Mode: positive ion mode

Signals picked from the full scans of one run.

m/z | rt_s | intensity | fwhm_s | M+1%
766.571 | 461 | 3.6e4 | 3 | 36
780.551 | 461 | 3.5e4 | 3 | 39
850.548 | 461 | 2.2e4 | 3 | 41
341.304 | 461 | 1.5e4 | 15 | 21
782.845 | 461 | 1.4e4 | 2 | -
583.323 | 461 | 1.3e4 | 12 | 28
835.662 | 461 | 1.3e4 | 3 | -
161.132 | 461 | 1.2e4 | 3 | -
175.148 | 461 | 1.2e4 | 3 | 10
754.537 | 461 | 1.2e4 | 3 | 31
189.163 | 461 | 1.1e4 | 3 | -
832.584 | 461 | 9.4e3 | 3 | -
744.588 | 461 | 9.2e3 | 42 | 40
787.615 | 461 | 9.2e3 | 3 | -
193.159 | 461 | 9.2e3 | 3 | -
740.555 | 461 | 9.0e3 | 3 | -
163.148 | 461 | 9.0e3 | 3 | -
746.596 | 461 | 8.4e3 | 44 | -
207.175 | 461 | 8.3e3 | 3 | -
147.116 | 461 | 8.2e3 | 4 | -
798.540 | 461 | 8.0e3 | 4 | 30
149.132 | 461 | 7.8e3 | 3 | -
179.142 | 461 | 7.7e3 | 3 | -
742.568 | 461 | 7.3e3 | 2 | 40
263.530 | 461 | 7.0e3 | 2 | -
133.101 | 461 | 6.9e3 | 2 | -
816.583 | 461 | 6.3e3 | 3 | 30
135.117 | 461 | 5.8e3 | 3 | -
833.648 | 461 | 5.8e3 | 3 | -
543.473 | 461 | 5.6e3 | 2 | -
303.217 | 461 | 5.6e3 | 3 | 29
119.085 | 461 | 5.4e3 | 3 | -
165.126 | 461 | 5.4e3 | 2 | -
723.491 | 461 | 5.3e3 | 4 | -
184.072 | 461 | 5.1e3 | 58 | -
804.557 | 461 | 5.1e3 | 3 | -
878.584 | 461 | 4.9e3 | 4 | 43
768.579 | 462 | 3.4e4 | 3 | 35
756.550 | 462 | 3.1e4 | 3 | 30
393.199 | 462 | 2.5e4 | 3 | 18
335.165 | 462 | 2.4e4 | 4 | 19
790.559 | 462 | 1.6e4 | 3 | 35
707.374 | 462 | 1.5e4 | 3 | 35
806.564 | 462 | 1.4e4 | 3 | 35
469.230 | 462 | 1.4e4 | 3 | 20
796.586 | 462 | 1.3e4 | 3 | -
461.188 | 462 | 1.3e4 | 3 | -
834.593 | 462 | 1.3e4 | 3 | -
639.387 | 462 | 1.3e4 | 3 | 42
794.596 | 462 | 1.1e4 | 3 | -
447.248 | 462 | 1.1e4 | 11 | 18
344.243 | 462 | 9.6e3 | 3 | 36
360.221 | 462 | 8.4e3 | 3 | -
407.255 | 462 | 7.9e3 | 3 | 22
341.162 | 462 | 7.1e3 | 4 | -
876.568 | 462 | 6.9e3 | 3 | 43
836.610 | 462 | 6.6e3 | 3 | -
792.583 | 462 | 6.0e3 | 3 | -
941.611 | 462 | 5.7e3 | 3 | 57
105.069 | 462 | 5.1e3 | 3 | -
775.363 | 462 | 4.8e3 | 3 | 44
362.241 | 462 | 4.9e3 | 9 | -
623.315 | 462 | 2.5e4 | 16 | 25
379.281 | 463 | 7.3e3 | 3 | 20
357.299 | 463 | 3.5e4 | 3 | 22
265.253 | 463 | 2.8e4 | 3 | 18
247.241 | 463 | 9.5e3 | 3 | 22
429.296 | 463 | 1.3e4 | 3 | 29
565.312 | 463 | 8.1e3 | 13 | -
645.297 | 463 | 6.3e3 | 18 | 38
407.315 | 464 | 8.7e3 | 1 | -
353.265 | 464 | 1.5e4 | 3 | -
485.359 | 464 | 5.2e3 | 3 | 29
236.073 | 466 | 5.0e3 | 5 | -
628.500 | 467 | 5.5e3 | 2 | -
554.317 | 467 | 5.5e3 | 4 | 34
492.345 | 467 | 5.6e3 | 3 | -
210.127 | 468 | 1.3e4 | 2 | 13
236.070 | 468 | 4.7e3 | 6 | -
488.358 | 468 | 3.1e4 | 74 | -
229.139 | 468 | 7.1e3 | 10 | -
104.106 | 468 | 8.9e3 | 6 | -
584.474 | 468 | 5.8e3 | 3 | 40
512.501 | 468 | 2.8e4 | 3 | 30
574.383 | 468 | 2.7e4 | 3 | 25
331.264 | 469 | 3.4e4 | 2 | 23
387.181 | 469 | 7.9e3 | 3 | 23
375.227 | 469 | 2.4e4 | 3 | -
438.504 | 469 | 5.6e3 | 3 | 36
441.251 | 469 | 1.3e4 | 3 | 26
247.244 | 470 | 2.0e4 | 3 | 18
376.274 | 470 | 6.5e3 | 1 | 59
540.445 | 470 | 6.4e3 | 3 | -
558.352 | 470 | 2.4e4 | 3 | 28
484.470 | 470 | 8.2e3 | 3 | 32
746.602 | 470 | 6.6e3 | 3 | -
580.335 | 470 | 5.5e3 | 3 | -
537.348 | 470 | 2.8e4 | 3 | -
626.395 | 470 | 5.3e3 | 15 | -
236.073 | 470 | 5.2e3 | 3 | -
